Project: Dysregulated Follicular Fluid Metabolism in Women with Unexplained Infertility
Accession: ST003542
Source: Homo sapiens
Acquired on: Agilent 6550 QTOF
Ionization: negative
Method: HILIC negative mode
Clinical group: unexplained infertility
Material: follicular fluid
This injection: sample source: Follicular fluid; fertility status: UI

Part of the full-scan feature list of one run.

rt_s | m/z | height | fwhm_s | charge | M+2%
10 | 363.0430 | 2.9e2 | 7 | - | -
11 | 248.9752 | 5.2e2 | 13 | - | -
13 | 143.8670 | 6.9e2 | 12 | - | -
13 | 129.0186 | 3.1e2 | 7 | - | -
13 | 116.0381 | 2.6e2 | 7 | - | -
14 | 186.8740 | 4.7e2 | 11 | - | -
15 | 141.8685 | 1.0e3 | 17 | - | -
15 | 239.9032 | 4.0e2 | 7 | - | -
16 | 274.9789 | 2.9e2 | 9 | - | -
17 | 200.9216 | 5.7e2 | 29 | - | -
17 | 185.8751 | 5.2e2 | 18 | - | -
20 | 131.8893 | 4.0e2 | 10 | - | -
21 | 184.9508 | 7.6e2 | 23 | - | -
21 | 262.7842 | 4.6e2 | 9 | - | -
21 | 255.2338 | 4.4e2 | 11 | - | -
23 | 215.8680 | 8.1e2 | 26 | - | -
23 | 170.9887 | 4.4e2 | 10 | - | -
23 | 267.8481 | 4.0e2 | 4 | - | -
24 | 176.8266 | 4.8e2 | 12 | - | -
24 | 483.0189 | 4.3e2 | 16 | - | -
25 | 247.0393 | 9.6e2 | 19 | - | -
25 | 256.7706 | 4.1e2 | 14 | - | -
25 | 268.8009 | 4.1e2 | 11 | - | -
25 | 417.6444 | 3.8e2 | 16 | - | -
26 | 208.8677 | 5.1e2 | 18 | - | -
26 | 306.9369 | 3.6e2 | 4 | - | -
27 | 176.0441 | 4.7e2 | 7 | - | -
28 | 303.0525 | 8.3e2 | 20 | - | -
28 | 319.0568 | 5.0e2 | 22 | - | -
28 | 222.8444 | 4.9e2 | 8 | - | -
28 | 156.9505 | 3.4e2 | 9 | - | -
31 | 150.9812 | 4.6e2 | 16 | - | -
32 | 267.8491 | 4.6e2 | 7 | - | -
32 | 264.9926 | 3.7e2 | 20 | - | -
32 | 260.7857 | 3.6e2 | 10 | - | -
32 | 613.1439 | 3.3e2 | 26 | - | -
33 | 138.9215 | 6.5e2 | 8 | - | -
33 | 217.8498 | 6.2e2 | 18 | - | -
34 | 150.8857 | 5.1e2 | 9 | - | -
34 | 115.0383 | 4.3e2 | 5 | - | -
34 | 239.9040 | 2.9e2 | 9 | - | -
35 | 202.8019 | 5.3e2 | 27 | - | -
36 | 177.8438 | 8.8e2 | 9 | - | -
37 | 196.9441 | 8.2e2 | 11 | - | -
49 | 172.9910 | 7.4e2 | 45 | - | -
57 | 106.9796 | 7.1e2 | 15 | - | -
64 | 144.0450 | 1.1e3 | 16 | - | -
64 | 121.0290 | 8.1e2 | 16 | - | -
64 | 266.9884 | 6.9e2 | 25 | - | -
64 | 468.9265 | 6.5e2 | 31 | - | -
69 | 470.9216 | 9.8e2 | 20 | - | -
69 | 314.8785 | 8.0e2 | 24 | - | -
74 | 176.8261 | 1.1e3 | 26 | - | -
74 | 256.9565 | 9.6e2 | 51 | - | -
74 | 314.9842 | 6.1e2 | 17 | - | -
78 | 186.8725 | 1.0e3 | 33 | - | -
78 | 150.8862 | 1.0e3 | 18 | - | -
78 | 312.9836 | 9.9e2 | 10 | - | -
78 | 171.8321 | 9.7e2 | 80 | - | -
78 | 229.8791 | 9.5e2 | 15 | - | -
78 | 264.8516 | 8.1e2 | 20 | - | -
78 | 158.8920 | 7.5e2 | 122 | - | -
78 | 301.8252 | 7.5e2 | 21 | - | -
78 | 152.8832 | 7.1e2 | 33 | - | -
78 | 170.8712 | 6.0e2 | 33 | - | -
78 | 183.9132 | 5.4e2 | 82 | - | -
81 | 279.9533 | 7.5e2 | 8 | - | -
81 | 146.9399 | 5.6e2 | 18 | - | -
83 | 225.8457 | 6.7e2 | 8 | - | -
83 | 152.9787 | 6.2e2 | 17 | - | -
83 | 150.9823 | 6.1e2 | 24 | - | -
83 | 264.7812 | 4.6e2 | 24 | - | -
84 | 440.0654 | 9.8e2 | 9 | - | -
84 | 118.0274 | 9.4e2 | 12 | - | -
84 | 148.9495 | 8.0e2 | 53 | - | -
84 | 360.1000 | 7.7e2 | 11 | - | -
84 | 154.9592 | 6.4e2 | 40 | - | -
84 | 215.8658 | 6.3e2 | 13 | - | -
84 | 404.0906 | 5.2e2 | 9 | - | -
84 | 281.9500 | 4.5e2 | 16 | - | -
84 | 112.9057 | 3.9e2 | 44 | - | -
84 | 166.0979 | 3.7e2 | 11 | - | -
84 | 314.9534 | 3.6e2 | 12 | - | -
86 | 267.8473 | 6.5e2 | 39 | - | -
86 | 110.9071 | 6.5e2 | 33 | - | -
86 | 344.9389 | 5.0e2 | 13 | - | -
86 | 125.0147 | 4.3e2 | 12 | - | -
86 | 203.8430 | 3.8e2 | 14 | - | -
89 | 379.0121 | 1.0e3 | 11 | - | -
89 | 262.9396 | 1.0e3 | 13 | - | -
89 | 400.9949 | 9.9e2 | 15 | - | -
89 | 288.9463 | 9.9e2 | 15 | - | -
89 | 167.8365 | 9.8e2 | 53 | - | -
89 | 225.9782 | 9.8e2 | 13 | - | -
89 | 280.9156 | 8.8e2 | 15 | - | -
89 | 466.9324 | 8.6e2 | 11 | - | -
89 | 336.8750 | 8.2e2 | 15 | - | -
89 | 284.9336 | 8.1e2 | 12 | - | -
89 | 392.9951 | 8.0e2 | 9 | - | -
89 | 335.9295 | 7.6e2 | 17 | - | -
